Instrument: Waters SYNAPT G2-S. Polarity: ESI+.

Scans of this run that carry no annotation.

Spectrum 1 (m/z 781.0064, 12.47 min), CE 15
60-100%:
550.615	596.647	633.371	668.423	721.113	726.141	755.512	760.031	762.449	771.622
25-60%:
458.287	490.110	498.068	533.829	589.366	611.086	624.055	631.453	651.406	655.750	699.712	723.639	734.948	741.378	753.452	758.266	758.285	773.375

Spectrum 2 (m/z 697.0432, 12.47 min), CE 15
60-100%:
503.321	579.188	580.751	581.161	607.221	611.971	645.199	669.421	676.586	677.132	680.419	684.844	690.153
25-60%:
280.050	329.192	388.244	437.931	439.259	478.544	521.822	541.174	544.338	546.125	578.326	659.214	665.296	692.156	694.444

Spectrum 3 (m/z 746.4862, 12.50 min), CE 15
60-100%:
321.198	570.683	583.129	697.655	700.451	721.735	734.343	743.240
25-60%:
209.127	315.854	425.003	467.286	545.565	563.339	566.431	613.051	618.140	624.104	647.661	658.741	672.168	683.225	699.159	709.111	716.455	719.694	738.257	741.009

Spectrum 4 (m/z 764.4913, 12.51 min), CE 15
60-100%:
446.874	514.473	526.191	558.857	592.962	610.210	646.074	663.190	684.184	689.775	699.769	724.189	736.040	748.730	756.895
25-60%:
87.082	311.285	511.108	549.674	613.399	629.128	656.140	664.382	670.149	686.762	728.457	747.317	750.696

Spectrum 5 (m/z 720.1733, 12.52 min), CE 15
60-100%:
257.134	475.281	575.847	581.484	620.729	635.655	663.580	713.369
25-60%:
87.045	89.060	497.286	498.285	568.357	577.517	603.132	616.869	619.902	622.544	625.389	627.200	651.053	651.401	660.755	666.168	693.277	695.723	710.545	717.932

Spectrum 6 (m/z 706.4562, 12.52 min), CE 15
60-100%:
448.874	457.529	468.775	482.780	485.305	491.540	509.299	542.327	555.103	571.359	600.620	638.566	641.612	645.718	650.526	693.628	696.772	696.795
25-60%:
297.698	380.727	408.254	481.308	509.840	544.336	578.707	583.962	641.073	694.098

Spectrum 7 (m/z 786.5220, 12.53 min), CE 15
60-100%:
516.960	580.741	729.412	752.485	776.493
25-60%:
440.247	449.954	538.615	567.132	571.349	579.492	580.121	648.019	651.387	667.034	674.432	682.908	733.769	734.220	736.057	748.459	754.971	758.134	759.132	766.486	776.076	778.464	782.374

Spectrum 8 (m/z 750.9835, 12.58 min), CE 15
60-100%:
436.772	502.694	542.997	563.340	567.106	589.963	652.396	655.412	685.076	714.923	731.577	732.721	734.005	734.942	740.464
25-60%:
267.840	647.502	682.635	692.912	695.912	712.408	719.305	725.954	738.466	741.575	742.595	742.962	748.225

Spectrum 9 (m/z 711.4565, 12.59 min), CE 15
60-100%:
89.061	451.299	510.525	572.104	607.236	610.895	654.355	657.050
25-60%:
179.197	369.882	417.251	440.862	460.275	497.805	515.652	549.892	557.339	563.349	570.025	573.347	587.370	591.381	623.760	672.653	685.038	688.031	700.401	709.649

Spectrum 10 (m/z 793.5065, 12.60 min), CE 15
60-100%:
508.309	543.342	585.181	592.877	637.718	646.542	684.435	718.454	730.963	787.028	791.790	793.500
25-60%:
89.060	432.770	485.305	505.304	566.160	584.614	590.384	660.085	704.083	716.937	735.839	762.830	763.989	769.483	774.420	791.894

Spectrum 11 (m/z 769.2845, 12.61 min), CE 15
60-100%:
328.205	463.292	487.969	505.068	603.373	614.639	648.197	689.837	699.746	739.119	758.003	758.523	762.755	767.672
25-60%:
89.061	467.795	552.845	560.548	574.207	595.752	624.399	638.706	660.383	698.907	734.458	760.014	764.268	766.159

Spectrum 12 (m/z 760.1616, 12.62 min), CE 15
60-100%:
636.370	667.668	672.764	734.450	760.158
25-60%:
89.061	203.165	394.704	475.895	483.796	490.805	539.921	579.360	591.071	620.462	642.397	671.438	704.112	708.594	708.652	710.430	719.711	727.014	727.471	745.863	746.677	749.662	754.185

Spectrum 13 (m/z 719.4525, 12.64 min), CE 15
60-100%:
517.999	541.851	542.843	545.149	575.211	579.845	624.055	646.733	655.498	670.132	671.520	675.408	694.985	706.074	708.909	713.189	715.238	717.739
25-60%:
89.058	297.804	421.403	436.512	437.258	563.283	609.209	666.013	680.609	686.283

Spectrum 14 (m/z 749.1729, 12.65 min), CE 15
60-100%:
563.344	569.338	584.154	639.793	736.167	741.355	746.790
25-60%:
258.899	297.897	383.736	548.497	549.205	549.331	570.331	580.152	615.582	618.150	651.385	668.395	687.681	698.406	705.452	717.202	726.259	733.421	737.455	742.640	742.962

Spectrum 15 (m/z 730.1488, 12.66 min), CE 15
60-100%:
437.771	467.284	489.809	527.535	531.915	548.598	561.746	570.495	572.742	578.846	607.882	630.396	645.738	647.902	659.220	663.562	679.403	701.569	712.429	717.789	717.845	721.232	723.668
25-60%:
89.061	215.124	586.720	600.376	711.130

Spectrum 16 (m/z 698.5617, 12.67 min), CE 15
60-100%:
507.833	559.996	684.597	691.417
25-60%:
159.098	381.220	472.290	475.288	485.797	554.357	556.838	558.902	559.356	562.680	566.593	596.377	598.040	601.980	625.409	628.649	636.579	642.380	646.657	648.389	656.935	679.378	680.662	680.919

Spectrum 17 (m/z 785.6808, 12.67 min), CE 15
60-100%:
184.074	524.992	605.161	627.754	680.461	699.202	707.846	722.134
25-60%:
133.085	487.691	498.436	506.322	510.829	555.340	615.111	635.407	638.999	655.408	657.939	676.909	694.442	729.375	732.647	735.961	744.052	757.643	772.850	780.749

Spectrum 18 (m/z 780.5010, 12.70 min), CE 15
60-100%:
184.074	516.312	681.620	742.638	746.325	752.987	764.239
25-60%:
277.052	401.907	476.682	504.298	543.659	621.383	671.219	683.178	701.034	731.550	732.027	735.085	741.172	745.474	746.196	747.269	747.355	751.464	761.602	770.127	772.628

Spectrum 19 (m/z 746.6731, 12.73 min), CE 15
60-100%:
89.060	475.242	648.397	742.060
25-60%:
280.213	420.052	444.271	452.278	501.293	534.818	536.345	595.611	612.523	630.380	650.086	654.347	655.748	675.726	683.081	683.407	694.948	704.460	707.593	720.875	726.662	743.465	744.633	746.672

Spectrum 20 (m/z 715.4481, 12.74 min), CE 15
60-100%:
89.060	412.364	525.834	533.334	662.814	675.584	688.214	690.676
25-60%:
80.057	122.924	192.906	345.228	402.737	411.742	419.228	424.749	496.308	506.287	516.712	519.335	564.645	574.115	596.378	619.586	654.412	668.904	680.352	680.432

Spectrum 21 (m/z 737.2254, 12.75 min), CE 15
60-100%:
133.085	548.735	563.360	596.372	616.959	637.674	654.606	670.616	711.517	717.211
25-60%:
215.142	429.060	527.325	527.997	536.527	550.678	559.958	593.371	607.363	611.409	617.797	636.396	647.154	695.432	702.407	709.821	712.470	712.797

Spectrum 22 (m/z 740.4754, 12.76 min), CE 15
60-100%:
229.139	462.783	501.697	587.629	738.064
25-60%:
59.052	133.086	454.276	490.538	498.314	502.791	506.824	513.600	521.152	554.077	557.342	557.948	574.353	584.165	603.347	616.874	643.389	652.271	665.398	681.414	687.439	700.242	740.485

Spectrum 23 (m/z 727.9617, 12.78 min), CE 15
60-100%:
478.544	528.320	537.677	544.907	547.342	607.082	609.875	675.104	721.010
25-60%:
214.141	350.216	396.236	447.265	512.983	532.928	547.942	578.068	586.930	592.870	646.398	650.808	666.228	680.096	699.950	714.170	716.694	720.308	722.098

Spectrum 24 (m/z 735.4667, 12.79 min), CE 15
60-100%:
497.799	521.051	579.024	581.004	582.017	591.376	639.659	675.429	682.932	685.438	692.531	696.974	701.017	711.587
25-60%:
410.233	517.322	527.358	538.990	587.998	597.571	607.364	621.055	654.056	664.034	678.284	692.654	729.816	733.863

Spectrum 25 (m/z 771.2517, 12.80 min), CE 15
60-100%:
133.086	445.769	473.402	549.337	554.810	569.358	601.367	639.745	660.386	669.164	669.307	685.833	732.467	746.376	756.315	768.489	769.647
25-60%:
89.060	147.103	277.845	549.731	583.095	628.888	676.271	706.678	719.773	749.542	765.727

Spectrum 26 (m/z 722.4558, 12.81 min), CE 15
60-100%:
373.211	527.184	631.914	675.042	699.436
25-60%:
89.060	173.111	227.129	436.276	446.263	449.251	459.293	461.264	498.898	520.063	527.318	552.006	588.351	593.374	613.671	614.883	647.396	650.076	655.579	663.409	668.410	674.417	696.021

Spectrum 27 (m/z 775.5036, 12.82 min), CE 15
60-100%:
529.149	548.339	586.485	592.859	597.178	606.564	735.965	738.223	762.499	766.643
25-60%:
375.828	445.277	482.302	506.303	513.709	542.327	591.849	607.691	620.057	634.895	642.046	656.103	687.693	750.468	754.921	771.248	773.460	773.771

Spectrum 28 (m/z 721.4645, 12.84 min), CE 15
60-100%:
281.852	523.994	718.621	721.463
25-60%:
133.088	252.132	252.838	299.188	312.941	373.219	424.263	504.320	532.273	550.333	576.018	621.373	644.742	648.597	652.627	665.519	665.713	693.479	695.227	696.272	702.727	710.124	711.648	712.907

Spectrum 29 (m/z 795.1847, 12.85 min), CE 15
60-100%:
533.510	552.350	669.016	684.642	719.664	730.802	739.208	741.061	766.494	769.495	784.657
25-60%:
133.086	393.754	468.546	507.316	511.074	514.498	554.661	643.151	656.880	669.743	706.445	710.452	747.152	768.464	783.615	786.439	790.009

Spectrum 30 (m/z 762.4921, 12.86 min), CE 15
60-100%:
89.060	469.705	601.384	684.838	723.728	754.224	760.747	762.490
25-60%:
398.905	417.257	461.298	465.278	513.805	553.731	556.838	563.335	571.947	594.361	607.360	608.045	613.657	633.130	662.661	669.669	707.788	720.869	722.455	748.458

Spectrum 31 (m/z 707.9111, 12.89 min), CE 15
60-100%:
450.774	489.792	536.821	556.343	613.646	616.772
25-60%:
89.060	360.218	455.411	513.330	533.332	548.858	575.070	576.367	595.363	606.022	613.385	621.992	622.789	630.137	656.087	664.421	680.277	684.745	686.084	695.619	698.879	700.401

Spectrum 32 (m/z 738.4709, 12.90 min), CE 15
60-100%:
378.751	449.951	464.035	508.069	545.706	566.244	625.732	635.394	648.400	652.807	729.331	738.466
25-60%:
232.809	233.814	240.953	403.247	418.256	459.674	491.296	516.543	525.168	554.850	557.333	558.361	609.796	630.689	654.074	722.751

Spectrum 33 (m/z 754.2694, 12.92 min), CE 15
60-100%:
52.068	466.295	542.005	632.513	708.474	713.653	718.792	719.058	730.463	730.487	735.098	736.531	738.311	740.312	750.565	751.691	751.905
25-60%:
558.750	566.347	674.765	677.910	703.644	717.726	727.163	728.787	731.852	734.017	747.873

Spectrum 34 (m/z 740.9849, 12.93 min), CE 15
60-100%:
425.268	461.114	587.483	669.212	683.806
25-60%:
415.865	489.299	502.072	510.656	520.933	547.344	588.562	596.505	601.398	615.353	625.993	626.447	641.781	654.428	661.217	662.755	662.812	671.016	680.627	695.434	718.462	718.791	727.582

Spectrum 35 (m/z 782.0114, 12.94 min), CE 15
60-100%:
89.061	461.275	492.866	548.676	573.362	583.374	679.608	705.185	723.809	725.469	755.473	758.505	759.374
25-60%:
172.104	267.168	452.782	511.018	592.374	613.141	621.376	687.658	703.103	723.612	744.296	757.634	767.735	772.153	776.010

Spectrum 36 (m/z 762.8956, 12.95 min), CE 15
60-100%:
435.264	442.271	452.936	454.284	501.310	527.315	552.631	665.409	681.132	687.721	704.054	705.191	735.914	736.052	743.506	755.174
25-60%:
289.184	327.216	416.265	463.965	476.772	572.614	584.148	586.373	595.379	602.865	748.157	755.941

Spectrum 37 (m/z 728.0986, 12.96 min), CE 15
60-100%:
523.798	677.045	679.425	679.669
25-60%:
101.060	221.136	283.176	484.765	489.304	490.964	493.912	505.073	562.685	570.500	575.331	576.367	577.359	591.712	612.378	619.447	635.402	638.814	687.286	687.436	701.442	717.637	724.050	724.552

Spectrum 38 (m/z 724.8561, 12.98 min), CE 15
60-100%:
89.059	368.217	433.874	571.585	618.573	620.401	653.438	671.401	691.921	710.644	713.787	715.433	722.544
25-60%:
50.967	167.115	210.792	407.246	456.272	472.240	545.530	595.160	610.636	655.412	683.767	699.104	699.532	701.360	707.788

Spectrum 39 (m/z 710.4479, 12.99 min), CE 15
60-100%:
411.256	463.862	480.085	482.293	639.896	658.418	674.403	675.097	677.915	690.911
25-60%:
61.065	143.086	225.125	363.900	443.460	536.147	538.934	555.354	592.864	640.176	663.721	673.426	679.235	679.547	681.485	690.098	695.449	699.503

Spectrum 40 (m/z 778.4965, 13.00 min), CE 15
60-100%:
184.075	390.231	482.084	495.309	507.822	628.367	637.380	646.069	694.818	711.463	718.123	739.065	757.035	765.475	770.921	778.494
25-60%:
407.895	462.019	487.980	525.082	568.961	590.201	598.560	610.140	617.708	635.104	650.185	698.804

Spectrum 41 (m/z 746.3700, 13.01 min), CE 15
60-100%:
133.087	147.106	151.084	433.271	448.782	468.782	501.294	544.122	552.684	553.622	573.681	587.078	621.391	641.385	646.390	666.729	676.420	691.756	699.283	724.535	734.678	739.439
25-60%:
343.191	445.941	510.878	518.023	722.547	730.664

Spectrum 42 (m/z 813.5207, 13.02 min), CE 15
60-100%:
476.432	813.509
25-60%:
184.076	253.162	337.693	359.441	427.922	461.534	483.972	490.961	495.962	507.758	532.329	534.307	537.717	592.863	610.394	629.369	648.277	712.050	739.794	745.725	762.986	765.149	781.506	792.868	796.001	810.325

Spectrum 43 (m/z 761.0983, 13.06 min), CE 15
60-100%:
517.338	572.503	709.706	746.300	753.111
25-60%:
123.050	512.483	518.325	555.307	561.848	572.369	588.365	607.144	610.120	628.410	647.392	660.653	725.471	733.889	738.673	741.156	741.776	745.883	750.140	751.552	752.819	754.214	759.451

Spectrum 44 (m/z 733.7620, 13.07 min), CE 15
60-100%:
375.732	510.835	559.005	624.793	642.825	667.424	680.086	686.444	709.571	715.267	721.114	728.552
25-60%:
186.132	458.924	492.859	548.991	553.739	593.141	623.660	627.393	642.017	670.409	683.689	700.440	702.778	703.952	706.114	711.947

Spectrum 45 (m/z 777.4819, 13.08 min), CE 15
60-100%:
631.826	761.140
25-60%:
133.089	184.075	417.254	510.309	515.714	518.929	519.515	529.638	535.815	544.822	563.673	570.983	592.366	597.359	602.047	602.868	610.195	618.710	636.134	637.866	680.423	748.078	754.152	755.314	756.827	774.523

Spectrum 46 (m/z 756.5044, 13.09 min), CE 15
60-100%:
184.073
25-60%:
89.060	307.690	353.209	492.812	534.998	542.351	553.073	554.101	557.095	573.659	594.662	602.967	603.764	608.027	622.380	642.822	646.435	684.174	697.187	697.820	720.449	736.624	738.766	748.057	748.783	751.346	754.872

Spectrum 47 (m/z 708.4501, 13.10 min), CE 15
60-100%:
403.224	463.127	512.710	596.366	639.047	640.625	641.066	653.000	656.542	666.866	703.554	704.266	708.456
25-60%:
253.169	470.285	520.310	524.356	554.010	561.329	586.702	609.986	639.825	650.915	678.336	680.726	681.756	683.423	702.447

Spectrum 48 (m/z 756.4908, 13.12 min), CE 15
60-100%:
184.072	713.961	727.447	736.340	738.400	754.956	756.485
25-60%:
301.856	322.198	486.561	579.803	587.936	602.621	691.194	694.305	698.318	723.352	725.880	728.113	729.819	738.138	741.579	745.972	746.200	747.628	750.277	751.445	753.366

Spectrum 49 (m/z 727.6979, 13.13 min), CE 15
60-100%:
589.962	637.395	713.435	722.416	724.462
25-60%:
178.112	296.278	335.191	368.216	388.243	466.791	488.290	498.799	527.307	527.340	554.535	559.600	567.344	606.210	628.391	647.574	675.256	698.690	701.716	704.200	712.295	720.666	722.777

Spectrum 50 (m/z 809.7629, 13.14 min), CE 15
60-100%:
184.075
25-60%:
588.872	794.360	795.555	800.354
5-25%:
130.972	191.126	457.098	470.292	482.991	539.304	562.838	602.970	611.616	628.404	651.064	651.406	657.900	719.945	723.779	749.140	772.472	788.235	791.817	797.739	800.271	804.623	807.918

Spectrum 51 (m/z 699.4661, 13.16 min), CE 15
60-100%:
213.111	425.743	435.270	454.952	545.580	554.655	564.756	590.716	593.385	594.501	600.423	613.357	620.765	643.904	688.251	693.677
25-60%:
253.265	490.789	543.327	581.560	588.623	615.087	626.208	646.892	664.936	676.092	683.077	693.418
